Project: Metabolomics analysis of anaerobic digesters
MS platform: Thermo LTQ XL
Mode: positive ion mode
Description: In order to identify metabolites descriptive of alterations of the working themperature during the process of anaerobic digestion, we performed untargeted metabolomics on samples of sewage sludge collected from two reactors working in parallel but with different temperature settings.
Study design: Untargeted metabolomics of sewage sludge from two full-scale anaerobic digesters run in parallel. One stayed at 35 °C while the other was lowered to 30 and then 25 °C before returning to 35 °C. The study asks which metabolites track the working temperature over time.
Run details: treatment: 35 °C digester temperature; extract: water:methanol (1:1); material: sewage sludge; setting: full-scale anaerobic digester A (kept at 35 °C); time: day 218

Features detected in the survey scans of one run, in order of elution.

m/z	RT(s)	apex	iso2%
165.116	1067	1.2e4	-
378.320	1067	9.7e3	-
157.999	1067	7.8e3	-
164.106	1068	5.6e4	-
87.091	1068	1.4e4	-
199.001	1068	9.0e3	-
256.955	1068	7.9e3	-
138.938	1069	1.5e4	-
164.079	1069	1.2e4	-
208.990	1069	8.7e3	-
158.984	1070	1.6e4	-
256.950	1070	1.1e4	-
181.028	1071	4.0e5	-
391.284	1071	1.3e4	-
219.036	1071	1.1e4	-
242.087	1071	1.0e4	-
200.018	1072	2.0e4	-
98.975	1072	1.8e4	-
316.001	1072	1.7e4	-
165.965	1072	1.5e4	-
377.006	1072	1.2e4	-
167.110	1072	9.2e3	-
243.287	1072	9.1e3	-
200.026	1073	2.4e4	-
158.986	1073	1.3e4	-
163.132	1073	1.1e4	-
61.047	1073	1.1e4	-
114.892	1073	1.0e4	-
307.488	1073	9.7e3	-
60.057	1073	7.7e3	-
77.071	1075	1.6e4	-
298.994	1075	8.8e3	-
90.525	1075	9.6e3	-
414.320	1076	1.8e4	-
464.305	1076	9.0e3	-
200.041	1076	8.7e3	-
74.096	1077	1.3e5	-
286.105	1077	1.2e4	-
165.116	1077	7.6e3	-
98.975	1078	2.1e4	-
104.992	1078	2.1e4	-
112.896	1079	2.0e4	-
414.954	1079	1.5e4	-
117.113	1079	1.5e4	-
202.027	1079	8.3e3	-
287.116	1080	7.5e4	-
309.098	1080	9.1e3	-
87.091	1081	1.4e4	-
150.094	1081	1.3e4	-
325.072	1081	1.3e4	-
105.042	1082	1.7e4	-
268.103	1082	1.2e4	-
200.019	1083	3.3e4	-
286.109	1083	2.5e4	-
59.047	1083	8.2e3	-
114.091	1084	2.2e4	-
153.089	1084	1.0e4	-
158.983	1084	9.6e3	-
146.099	1085	8.7e3	-
104.107	1086	1.6e4	-
551.354	1086	1.1e4	-
208.990	1086	1.0e4	-
568.330	1086	7.5e3	-
165.109	1087	2.1e5	-
158.985	1087	1.9e4	-
240.015	1087	8.8e3	-
167.109	1088	1.0e4	-
131.162	1088	9.9e3	-
202.027	1088	9.4e3	-
268.097	1089	2.0e4	-
96.921	1089	1.4e4	-
204.995	1089	1.2e4	-
267.171	1089	8.3e3	-
202.018	1089	8.1e3	-
140.001	1091	4.2e5	-
105.042	1091	1.8e4	-
166.113	1091	1.4e4	-
286.107	1092	1.2e4	-
243.287	1092	8.7e3	-
164.103	1092	1.6e4	-
325.072	1092	1.6e4	-
326.067	1092	1.2e4	-
206.991	1092	1.2e4	-
104.992	1093	2.4e4	-
98.975	1093	1.6e4	-
358.368	1093	8.9e3	-
524.305	1093	8.7e3	-
143.994	1093	7.5e3	-
200.018	1094	1.8e4	-
151.096	1094	1.2e4	-
124.086	1094	7.8e3	-
464.305	1095	1.3e4	-
199.180	1095	1.1e4	-
159.999	1095	9.4e3	-
193.143	1095	7.8e3	-
96.921	1096	1.2e4	-
65.019	1097	9.0e3	-
114.892	1097	8.0e3	-
185.021	1098	9.1e3	-
146.093	1100	1.8e4	-
590.424	1100	8.8e3	-
411.322	1101	8.6e3	-
81.520	1101	7.8e3	-
105.042	1102	1.9e4	-
200.018	1102	1.8e4	-
98.975	1102	1.4e4	-
611.354	1102	1.4e4	-
81.987	1103	3.7e4	-
158.985	1103	1.2e4	-
208.990	1103	7.7e3	-
178.125	1104	3.0e4	-
286.119	1104	2.5e4	-
139.991	1104	1.1e4	-
568.331	1104	9.2e3	-
167.109	1104	7.9e3	-
268.103	1105	1.2e4	-
288.117	1105	9.0e3	-
104.992	1106	1.7e4	-
60.057	1106	1.3e4	-
204.141	1106	1.3e4	-
420.280	1106	9.4e3	-
256.947	1106	9.3e3	-
98.975	1107	2.4e4	-
200.020	1107	1.6e4	-
117.113	1107	1.3e4	-
155.154	1107	1.1e4	-
167.963	1107	9.7e3	-
96.921	1107	9.0e3	-
181.028	1108	3.5e5	-
364.091	1108	1.7e4	-
83.060	1108	1.0e4	-
377.006	1108	9.4e3	-
164.119	1109	9.6e3	-
503.376	1109	8.3e3	-
464.306	1109	7.7e3	-
118.086	1110	2.4e4	-
81.044	1110	9.1e3	-
551.354	1110	8.6e3	-
326.066	1111	1.6e4	-
146.099	1111	1.1e4	-
294.929	1112	1.9e4	-
286.108	1112	1.7e4	-
480.278	1112	1.0e4	-
124.095	1113	1.7e4	-
243.287	1113	1.1e4	-
140.001	1114	3.8e5	-
98.975	1115	1.9e4	-
524.305	1115	8.5e3	-
168.122	1116	1.1e4	-
207.158	1117	9.0e3	-
146.094	1118	1.1e4	-
104.992	1119	1.8e4	-
164.140	1119	1.0e4	-
198.950	1119	9.6e3	-
81.987	1120	3.0e4	-
200.027	1120	1.4e4	-
286.107	1120	1.2e4	-
256.951	1120	8.1e3	-
153.089	1121	1.3e4	-
98.975	1121	1.3e4	-
104.107	1121	1.2e4	-
220.020	1121	9.1e3	-
167.963	1121	8.6e3	-
181.028	1122	3.4e5	-
164.121	1122	1.2e4	-
288.117	1122	1.2e4	-
83.060	1122	8.1e3	-
105.042	1124	1.8e4	-
268.097	1125	2.3e4	-
326.066	1125	1.4e4	-
242.087	1125	1.0e4	-
358.368	1125	9.9e3	-
155.154	1125	9.7e3	-
150.094	1125	9.7e3	-
590.425	1125	9.6e3	-
268.096	1126	1.7e4	-
256.939	1126	9.9e3	-
118.086	1126	2.8e4	-
326.067	1126	1.8e4	-
325.072	1126	1.8e4	-
114.091	1126	1.6e4	-
184.045	1126	9.4e3	-
96.921	1127	1.5e4	-
164.106	1129	4.9e4	-
391.284	1129	1.3e4	-
261.130	1129	1.1e4	-
330.336	1129	9.6e3	-
194.701	1129	8.1e3	-
164.123	1129	8.1e3	-
286.119	1130	2.5e4	-
158.985	1130	1.4e4	-
200.019	1130	1.4e4	-
164.119	1130	1.3e4	-
193.143	1130	1.1e4	-
286.105	1130	1.0e4	-
202.018	1130	8.2e3	-
212.086	1130	7.6e3	-
200.026	1131	1.8e4	-
139.990	1131	8.2e3	-
165.109	1132	2.2e5	-
153.090	1132	1.1e4	-
131.162	1132	8.9e3	-
158.996	1133	1.5e5	-
98.975	1133	1.6e4	-
140.001	1134	3.5e5	-
118.086	1134	2.3e4	-
358.367	1134	7.7e3	-
146.094	1135	1.4e4	-
262.981	1135	1.2e4	-
398.002	1135	1.1e4	-
568.330	1135	8.1e3	-
286.108	1135	1.5e4	-
213.934	1136	1.4e4	-
458.349	1137	1.9e4	-
98.975	1138	1.3e4	-
59.062	1138	1.0e4	-
168.122	1139	1.1e4	-
181.028	1140	3.2e5	-
288.117	1140	1.0e4	-
74.096	1141	1.1e5	-
112.895	1141	2.8e4	-
146.099	1141	1.2e4	-
455.346	1142	1.5e4	-
109.076	1143	7.9e3	-
243.287	1144	1.1e4	-
124.096	1144	9.4e3	-
503.376	1144	8.4e3	-
183.061	1144	7.6e3	-
165.115	1144	1.2e4	-
77.071	1145	1.6e4	-
164.120	1145	1.2e4	-
286.106	1145	1.2e4	-
499.372	1145	8.5e3	-
64.015	1146	4.2e5	-
140.001	1146	3.3e5	-
268.102	1146	1.5e4	-
309.098	1146	8.2e3	-
98.975	1147	1.7e4	-
164.095	1147	8.2e3	-
56.049	1147	7.6e3	-
200.026	1148	2.9e4	-
104.992	1149	1.9e4	-
140.001	1150	3.0e5	-
117.113	1150	1.4e4	-
61.047	1150	1.3e4	-
195.122	1150	9.7e3	-
325.069	1150	9.2e3	-
87.091	1150	9.0e3	-
406.202	1151	7.9e3	-
165.109	1152	2.0e5	-
59.061	1152	3.8e4	-
144.981	1152	2.8e4	-
480.279	1152	1.6e4	-
164.140	1152	1.3e4	-
158.985	1152	1.2e4	-
65.019	1152	8.5e3	-
164.103	1153	2.1e4	-
326.067	1153	1.4e4	-
206.991	1153	9.1e3	-
81.044	1153	7.7e3	-
140.001	1154	3.2e5	-
105.042	1155	1.3e4	-
289.112	1155	8.9e3	-
81.987	1156	3.9e4	-
242.087	1156	1.2e4	-
60.057	1156	1.1e4	-
167.110	1156	8.4e3	-
139.991	1156	8.1e3	-
181.028	1158	3.2e5	-
165.109	1158	1.8e5	-
158.996	1158	9.9e4	-
164.106	1158	3.7e4	-
286.107	1158	1.8e4	-
164.098	1158	8.2e3	-
255.989	1158	7.7e3	-
370.295	1159	1.9e4	-
325.072	1159	1.7e4	-
141.005	1159	1.5e4	-
590.425	1159	1.1e4	-
183.047	1159	1.1e4	-
95.023	1159	1.0e4	-
118.086	1160	2.5e4	-
146.095	1160	9.0e3	-
286.106	1161	1.3e4	-
200.027	1161	1.3e4	-
104.107	1161	1.3e4	-
198.950	1161	8.3e3	-
287.116	1161	1.2e5	-
98.975	1161	2.0e4	-
114.091	1161	1.6e4	-
96.921	1161	1.4e4	-
268.103	1161	1.3e4	-
81.987	1162	3.9e4	-
164.123	1162	1.1e4	-
165.109	1163	2.0e5	-
199.180	1163	1.2e4	-
325.072	1164	1.4e4	-
261.130	1164	8.0e3	-
65.019	1165	8.8e3	-
268.096	1167	2.0e4	-
241.528	1167	9.9e3	-
124.094	1168	2.5e4	-
166.113	1168	1.3e4	-
459.350	1168	9.0e3	-
289.113	1168	8.5e3	-
206.991	1168	8.0e3	-
181.028	1169	3.0e5	-
262.981	1170	9.1e3	-
109.076	1170	8.3e3	-
268.102	1170	1.3e4	-
207.159	1171	8.6e3	-
64.015	1172	4.3e5	-
77.071	1172	1.6e4	-
164.100	1172	1.4e4	-
124.086	1172	7.8e3	-
286.118	1174	3.1e4	-
176.139	1174	1.9e4	-
378.321	1174	8.3e3	-
459.349	1175	9.5e3	-
268.096	1176	1.9e4	-
165.115	1176	1.1e4	-
480.279	1176	8.4e3	-
74.096	1177	1.2e5	-
286.108	1177	1.6e4	-
200.019	1177	1.2e4	-
153.090	1177	9.3e3	-
155.154	1177	8.6e3	-
98.975	1178	1.5e4	-
117.113	1178	1.4e4	-
243.287	1178	1.1e4	-
158.985	1178	1.1e4	-
141.005	1178	9.6e3	-
213.934	1178	9.0e3	-
164.095	1178	8.8e3	-
165.109	1179	2.1e5	-
83.060	1181	1.3e4	-
503.376	1181	1.2e4	-
185.021	1181	8.8e3	-
194.699	1181	7.9e3	-
146.094	1182	1.5e4	-
288.117	1182	1.4e4	-
326.067	1182	1.3e4	-
330.336	1182	1.2e4	-
406.202	1182	9.2e3	-
140.001	1183	2.9e5	-
98.975	1183	1.3e4	-
302.305	1183	1.0e4	-
267.171	1184	1.0e4	-
181.028	1185	2.7e5	-
325.072	1185	1.7e4	-
524.305	1185	9.6e3	-
200.026	1186	1.3e4	-
56.049	1186	8.4e3	-
165.109	1187	2.1e5	-
64.015	1188	4.3e5	-
112.895	1188	2.2e4	-
61.047	1188	8.5e3	-
150.094	1188	1.5e4	-
480.279	1188	9.9e3	-
309.098	1188	9.1e3	-
198.950	1189	7.6e3	-
287.116	1190	1.1e5	-
326.067	1190	1.3e4	-
140.001	1191	2.8e5	-
286.106	1192	1.3e4	-
358.367	1192	1.2e4	-
325.068	1192	1.0e4	-
212.086	1192	7.9e3	-
165.109	1195	2.2e5	-
98.975	1195	1.1e4	-
140.000	1195	9.6e3	-
118.086	1196	2.6e4	-
105.042	1196	1.2e4	-
237.978	1196	1.0e4	-
414.953	1196	9.2e3	-
261.130	1196	8.2e3	-
59.073	1196	7.9e3	-
114.091	1196	1.6e4	-
200.018	1196	9.1e3	-
164.106	1197	5.7e4	-
164.140	1197	1.3e4	-
286.122	1197	1.1e4	-
146.093	1198	2.0e4	-
503.376	1198	1.0e4	-
207.159	1198	8.2e3	-
286.107	1199	1.8e4	-
193.142	1199	1.3e4	-
164.099	1200	1.3e4	-
141.005	1201	9.4e3	-
165.109	1202	2.2e5	-
200.026	1202	1.7e4	-
146.980	1202	1.5e4	-
96.921	1202	1.5e4	-
183.047	1202	1.2e4	-
590.424	1202	8.0e3	-
64.015	1203	4.2e5	-
104.992	1203	1.8e4	-
164.079	1203	1.3e4	-
551.354	1203	8.4e3	-
155.154	1204	9.9e3	-
